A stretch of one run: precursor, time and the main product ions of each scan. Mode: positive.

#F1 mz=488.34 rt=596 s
- 73.54	4
- 144.08	4
- 155.09	4
- 226.95	9
- 254.65	4
- 284.81	3
- 341.34	4
- 351.20	6
- 443.95	4
- 477.35	7
- 485.30	3
- 486.35	9
- 488.33	100
- 488.41	4

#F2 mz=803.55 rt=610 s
- 158.96	6
- 173.13	6
- 226.95	34
- 258.25	6
- 300.69	6
- 301.14	9
- 413.27	100
- 414.27	47
- 415.28	7
- 430.90	8
- 569.36	8
- 583.36	7
- 634.23	6
- 803.55	11

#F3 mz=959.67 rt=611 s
- 226.95	10
- 301.14	6
- 362.93	9
- 410.47	9
- 413.26	100
- 414.27	31
- 415.27	8
- 422.90	6
- 569.38	51
- 570.38	19
- 571.38	11
- 956.77	10
- 957.76	5
- 959.65	7

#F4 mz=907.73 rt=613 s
- 178.25	8
- 226.95	39
- 226.98	9
- 294.94	8
- 360.33	8
- 430.91	11
- 457.26	11
- 458.26	8
- 498.90	9
- 569.38	100
- 569.58	8
- 570.38	34
- 634.87	8
- 810.47	8

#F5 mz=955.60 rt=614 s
- 192.35	11
- 218.91	11
- 226.96	11
- 362.93	13
- 403.18	11
- 410.47	15
- 413.27	30
- 414.29	10
- 569.37	27
- 570.37	10
- 937.57	12
- 953.67	11
- 955.59	100
- 955.76	17

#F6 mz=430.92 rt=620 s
- 90.98	5
- 158.96	9
- 187.08	5
- 226.95	100
- 227.96	13
- 243.14	6
- 252.88	4
- 294.94	4
- 299.20	6
- 300.20	4
- 320.86	5
- 429.23	4
- 429.33	3
- 431.29	4

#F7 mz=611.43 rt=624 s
- 74.01	8
- 128.69	8
- 159.49	8
- 241.98	9
- 336.92	8
- 457.26	13
- 472.92	9
- 542.76	8
- 569.38	100
- 570.38	33
- 571.38	17
- 571.41	9
- 576.37	12
- 611.42	27

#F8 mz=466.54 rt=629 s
- 135.05	3
- 226.95	4
- 242.28	3
- 268.55	2
- 284.81	2
- 340.51	2
- 422.98	2
- 431.27	2
- 464.75	2
- 466.27	3
- 466.32	4
- 466.45	2
- 466.53	100
- 466.84	6

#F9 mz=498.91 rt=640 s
- 80.21	3
- 158.97	8
- 226.10	3
- 226.95	100
- 227.96	4
- 228.95	5
- 294.94	8
- 320.87	4
- 362.93	19
- 430.91	8
- 495.57	10
- 496.53	4
- 496.58	7
- 496.84	3

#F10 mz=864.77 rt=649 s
- 226.95	23
- 252.87	9
- 320.87	19
- 334.24	8
- 362.93	8
- 441.30	68
- 442.30	100
- 443.30	26
- 443.38	8
- 444.30	9
- 446.35	8
- 456.84	7
- 728.53	7
- 749.83	8

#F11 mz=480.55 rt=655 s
- 174.94	5
- 226.94	8
- 242.92	5
- 350.70	5
- 441.30	100
- 442.30	59
- 443.32	6
- 453.31	5
- 460.80	6
- 475.25	5
- 478.31	6
- 480.49	5
- 480.55	93
- 480.61	7

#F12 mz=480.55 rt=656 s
- 62.53	3
- 226.95	8
- 284.79	3
- 315.16	5
- 415.14	4
- 433.25	3
- 434.90	3
- 439.28	3
- 441.30	100
- 442.30	24
- 443.30	8
- 478.24	3
- 480.55	62
- 480.66	3

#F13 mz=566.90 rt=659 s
- 158.96	32
- 213.76	6
- 226.95	100
- 227.96	8
- 228.95	8
- 294.94	46
- 362.93	76
- 363.93	13
- 364.93	9
- 430.84	7
- 430.91	33
- 498.90	8
- 566.62	10
- 566.89	8

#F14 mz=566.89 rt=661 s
- 158.96	26
- 210.11	7
- 226.95	100
- 227.96	8
- 228.96	9
- 262.26	7
- 282.32	9
- 294.94	30
- 362.93	68
- 363.93	7
- 430.92	65
- 431.92	12
- 564.61	9
- 566.62	9

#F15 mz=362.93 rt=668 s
- 90.98	3
- 91.98	4
- 93.48	3
- 103.64	3
- 108.00	3
- 158.96	84
- 159.24	4
- 164.06	3
- 186.42	4
- 226.95	100
- 227.96	5
- 360.19	4
- 360.24	13
- 361.24	15

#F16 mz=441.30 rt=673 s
- 158.96	1
- 238.91	1
- 250.90	1
- 262.92	1
- 315.16	1
- 406.74	1
- 407.74	1
- 438.28	1
- 438.50	10
- 439.27	2
- 439.51	10
- 441.20	1
- 441.30	100
- 441.50	1

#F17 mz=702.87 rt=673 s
- 158.96	28
- 226.95	72
- 227.97	9
- 294.94	9
- 362.93	24
- 430.91	100
- 498.91	16
- 566.90	13
- 669.46	19
- 669.95	10
- 670.47	8
- 699.00	9
- 699.61	9
- 700.67	9

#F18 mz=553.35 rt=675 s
- 243.17	6
- 326.84	6
- 344.08	6
- 380.43	6
- 381.12	7
- 441.22	10
- 482.30	7
- 493.57	6
- 497.28	100
- 498.29	30
- 499.28	9
- 551.37	8
- 551.63	8
- 553.40	7

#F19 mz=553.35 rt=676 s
- 226.95	6
- 266.08	4
- 441.30	7
- 497.28	100
- 498.28	36
- 499.29	4
- 550.63	11
- 551.36	5
- 551.50	7
- 551.63	6
- 553.34	4
- 553.37	5
- 553.55	4
- 553.61	5

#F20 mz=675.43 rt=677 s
- 146.12	6
- 226.95	9
- 234.51	5
- 362.93	5
- 430.92	6
- 441.31	5
- 472.91	4
- 506.29	4
- 640.45	6
- 640.94	7
- 671.49	4
- 673.11	5
- 673.42	5
- 675.42	100

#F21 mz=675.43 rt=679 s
- 74.43	4
- 200.95	5
- 226.95	14
- 335.69	4
- 397.25	4
- 404.91	5
- 441.29	7
- 498.90	4
- 514.74	4
- 541.35	6
- 566.92	4
- 608.87	4
- 673.49	7
- 675.42	100

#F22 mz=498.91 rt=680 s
- 158.97	23
- 211.58	7
- 226.95	100
- 320.87	8
- 362.93	33
- 388.84	6
- 392.00	7
- 398.31	14
- 441.31	7
- 495.57	15
- 496.32	8
- 496.57	11
- 497.31	10
- 499.26	6

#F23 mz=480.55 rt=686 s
- 140.10	7
- 184.89	6
- 214.18	7
- 226.96	8
- 243.95	6
- 245.94	6
- 254.28	6
- 256.31	7
- 416.23	6
- 440.20	7
- 441.30	45
- 442.30	28
- 478.54	6
- 480.55	100

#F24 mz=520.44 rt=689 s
- 123.94	21
- 184.89	22
- 225.04	20
- 249.90	19
- 270.24	33
- 298.27	58
- 299.28	23
- 483.32	18
- 517.42	26
- 518.33	32
- 518.52	19
- 518.82	17
- 520.43	100
- 520.57	19

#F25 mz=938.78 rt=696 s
- 158.96	18
- 226.95	100
- 228.97	12
- 249.19	13
- 283.27	11
- 315.24	12
- 362.92	42
- 430.92	12
- 566.89	16
- 570.38	11
- 584.77	12
- 634.88	23
- 666.39	13
- 770.84	21

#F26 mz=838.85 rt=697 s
- 158.96	10
- 188.76	8
- 226.95	100
- 227.95	12
- 294.94	8
- 362.93	11
- 430.91	12
- 566.89	22
- 567.88	11
- 634.88	20
- 702.87	21
- 703.85	8
- 704.87	8
- 770.86	11

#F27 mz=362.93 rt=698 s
- 78.20	3
- 91.13	3
- 139.06	3
- 140.15	3
- 158.96	60
- 159.96	5
- 160.81	4
- 176.10	3
- 226.95	100
- 227.95	5
- 280.18	3
- 360.24	9
- 361.24	8
- 363.24	5

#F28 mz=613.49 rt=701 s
- 158.96	8
- 159.97	9
- 200.95	8
- 308.91	8
- 479.10	9
- 569.38	16
- 570.38	21
- 570.42	16
- 571.39	8
- 610.23	13
- 611.34	12
- 611.52	16
- 611.94	35
- 613.48	100

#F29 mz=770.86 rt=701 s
- 88.30	9
- 158.97	27
- 161.66	7
- 226.95	100
- 248.13	9
- 294.94	12
- 362.93	42
- 363.96	8
- 430.91	41
- 498.90	32
- 566.89	33
- 634.87	22
- 768.63	15
- 770.85	8

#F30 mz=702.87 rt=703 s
- 141.09	8
- 158.96	26
- 184.89	8
- 226.95	64
- 362.92	36
- 430.92	100
- 498.90	16
- 500.89	9
- 530.84	8
- 566.89	8
- 634.89	17
- 698.49	8
- 699.49	13
- 702.87	9

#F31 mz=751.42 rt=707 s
- 226.95	5
- 488.19	4
- 566.88	5
- 613.48	4
- 693.35	9
- 694.34	8
- 709.38	100
- 710.38	46
- 711.38	35
- 712.38	29
- 713.39	5
- 714.40	4
- 747.85	4
- 749.51	6

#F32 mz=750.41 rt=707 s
- 159.00	4
- 227.01	15
- 363.02	5
- 567.03	4
- 613.64	6
- 632.59	5
- 709.56	100
- 710.57	58
- 711.56	74
- 712.56	22
- 747.04	10
- 748.04	7
- 750.61	4
- 750.71	5

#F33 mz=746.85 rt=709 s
- 328.05	4
- 431.13	11
- 569.71	4
- 653.65	6
- 693.71	7
- 694.72	5
- 709.50	5
- 709.58	5
- 709.74	100
- 710.75	51
- 711.74	23
- 745.20	5
- 745.21	5
- 747.22	18

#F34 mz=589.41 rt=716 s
- 227.07	6
- 305.29	2
- 389.05	2
- 390.49	2
- 431.18	2
- 457.07	2
- 555.62	2
- 572.94	2
- 586.67	3
- 587.71	4
- 587.78	2
- 587.85	7
- 589.61	2
- 589.70	100

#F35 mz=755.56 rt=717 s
- 227.07	8
- 469.51	11
- 497.56	7
- 525.60	8
- 655.67	5
- 695.71	8
- 696.71	6
- 710.75	39
- 711.41	5
- 711.74	100
- 712.75	64
- 713.75	18
- 753.93	91
- 755.95	15

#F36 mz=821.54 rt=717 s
- 226.24	12
- 227.07	32
- 279.27	12
- 284.92	11
- 321.02	11
- 363.12	13
- 385.45	11
- 497.56	12
- 516.17	11
- 753.93	100
- 754.05	10
- 754.94	28
- 755.93	21
- 756.95	11

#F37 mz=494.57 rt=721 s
- 159.00	2
- 226.87	1
- 227.01	14
- 242.35	3
- 289.29	1
- 295.01	1
- 310.81	1
- 363.02	4
- 413.65	1
- 431.03	1
- 453.90	1
- 492.40	1
- 494.69	100
- 494.84	1

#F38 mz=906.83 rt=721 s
- 159.01	13
- 227.01	100
- 298.98	9
- 363.02	61
- 431.02	18
- 489.19	10
- 499.03	14
- 567.03	27
- 635.03	25
- 636.04	14
- 703.05	19
- 771.04	20
- 773.04	10
- 904.79	17

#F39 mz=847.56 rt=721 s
- 227.01	11
- 497.43	11
- 499.02	7
- 523.45	7
- 523.59	8
- 567.05	6
- 579.03	7
- 779.76	100
- 780.77	34
- 781.58	7
- 801.73	9
- 845.94	13
- 847.75	7
- 847.88	8

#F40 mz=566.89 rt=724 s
- 80.85	8
- 83.56	10
- 117.57	8
- 158.96	46
- 165.13	9
- 225.15	10
- 226.95	100
- 294.94	15
- 295.25	9
- 362.93	55
- 430.91	47
- 432.92	12
- 507.19	8
- 564.92	9

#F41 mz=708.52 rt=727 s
- 227.01	10
- 433.03	18
- 439.32	20
- 495.39	82
- 496.40	24
- 551.47	24
- 552.48	18
- 569.52	16
- 607.54	11
- 663.63	62
- 664.63	31
- 665.64	22
- 705.66	16
- 708.69	100

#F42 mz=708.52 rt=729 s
- 226.95	15
- 439.20	29
- 440.21	13
- 495.26	100
- 496.27	27
- 551.33	59
- 552.33	26
- 607.39	37
- 608.39	12
- 643.11	9
- 663.45	99
- 664.45	34
- 705.48	13
- 708.51	85

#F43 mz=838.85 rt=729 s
- 158.97	25
- 173.08	11
- 175.12	10
- 226.95	100
- 243.93	9
- 294.94	9
- 362.92	12
- 375.75	8
- 430.91	35
- 498.90	14
- 566.89	32
- 634.87	21
- 702.86	41
- 770.85	13

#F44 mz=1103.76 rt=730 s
- 158.96	16
- 226.95	26
- 362.92	14
- 430.92	29
- 438.50	17
- 441.30	20
- 442.31	16
- 566.16	12
- 685.44	100
- 686.44	29
- 687.44	24
- 974.83	12
- 974.90	12
- 1103.75	21

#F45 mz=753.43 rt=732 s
- 225.27	6
- 226.96	14
- 430.92	7
- 498.78	7
- 621.39	7
- 685.43	100
- 686.44	45
- 687.45	17
- 709.38	44
- 710.39	28
- 711.38	53
- 712.38	17
- 753.43	18
- 753.55	14

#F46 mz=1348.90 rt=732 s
- 226.96	9
- 332.64	8
- 670.72	8
- 673.03	8
- 685.43	100
- 686.44	48
- 687.44	16
- 881.28	7
- 996.64	8
- 1032.21	8
- 1052.80	8
- 1178.75	8
- 1198.39	7
- 1348.90	18

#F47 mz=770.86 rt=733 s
- 99.72	7
- 108.08	17
- 158.96	36
- 226.95	100
- 227.95	9
- 362.92	17
- 411.05	6
- 430.91	39
- 498.90	34
- 566.64	8
- 566.88	19
- 567.90	6
- 634.88	7
- 702.85	8

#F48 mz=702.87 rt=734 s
- 158.96	15
- 226.95	39
- 227.95	3
- 294.94	5
- 362.92	24
- 430.91	100
- 431.92	4
- 432.91	3
- 498.90	18
- 566.89	22
- 570.38	3
- 634.87	5
- 663.45	9
- 702.88	4

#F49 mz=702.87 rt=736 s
- 158.96	68
- 226.95	100
- 227.96	9
- 228.95	8
- 294.93	19
- 362.93	34
- 430.91	74
- 431.92	16
- 495.26	10
- 498.90	17
- 499.93	9
- 551.33	8
- 566.88	22
- 663.46	8

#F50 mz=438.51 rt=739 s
- 154.12	15
- 164.92	15
- 228.21	17
- 232.89	14
- 270.12	14
- 293.55	15
- 302.18	19
- 356.04	17
- 356.52	20
- 369.40	15
- 371.16	15
- 372.17	15
- 398.24	17
- 438.50	100

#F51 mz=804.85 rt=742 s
- 45.38	11
- 116.24	14
- 146.12	100
- 158.96	11
- 218.92	12
- 226.95	79
- 362.94	20
- 430.92	20
- 498.90	33
- 566.89	22
- 567.89	14
- 634.87	24
- 668.89	13
- 802.56	12

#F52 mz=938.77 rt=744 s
- 226.95	100
- 227.96	13
- 277.18	37
- 362.93	23
- 368.26	11
- 430.91	16
- 476.24	12
- 498.90	17
- 566.89	16
- 634.87	29
- 702.87	13
- 856.58	14
- 868.51	12
- 906.82	11

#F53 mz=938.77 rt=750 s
- 158.96	22
- 226.95	100
- 242.93	12
- 277.17	15
- 362.93	44
- 430.92	35
- 498.90	11
- 566.89	15
- 623.51	12
- 635.87	16
- 646.81	12
- 702.86	19
- 770.85	23
- 934.58	12

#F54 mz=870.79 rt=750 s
- 158.96	13
- 204.18	12
- 226.95	100
- 362.93	30
- 409.97	11
- 430.92	22
- 498.90	14
- 566.89	26
- 592.27	28
- 594.28	15
- 635.90	12
- 664.55	12
- 702.88	13
- 867.51	15

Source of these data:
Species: Cyanobacteria
MS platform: maXis
Preparation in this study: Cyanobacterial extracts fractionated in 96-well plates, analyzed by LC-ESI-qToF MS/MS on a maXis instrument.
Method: LC-ESI-qToF MS/MS, maXis
Dataset: Cyanobacteria
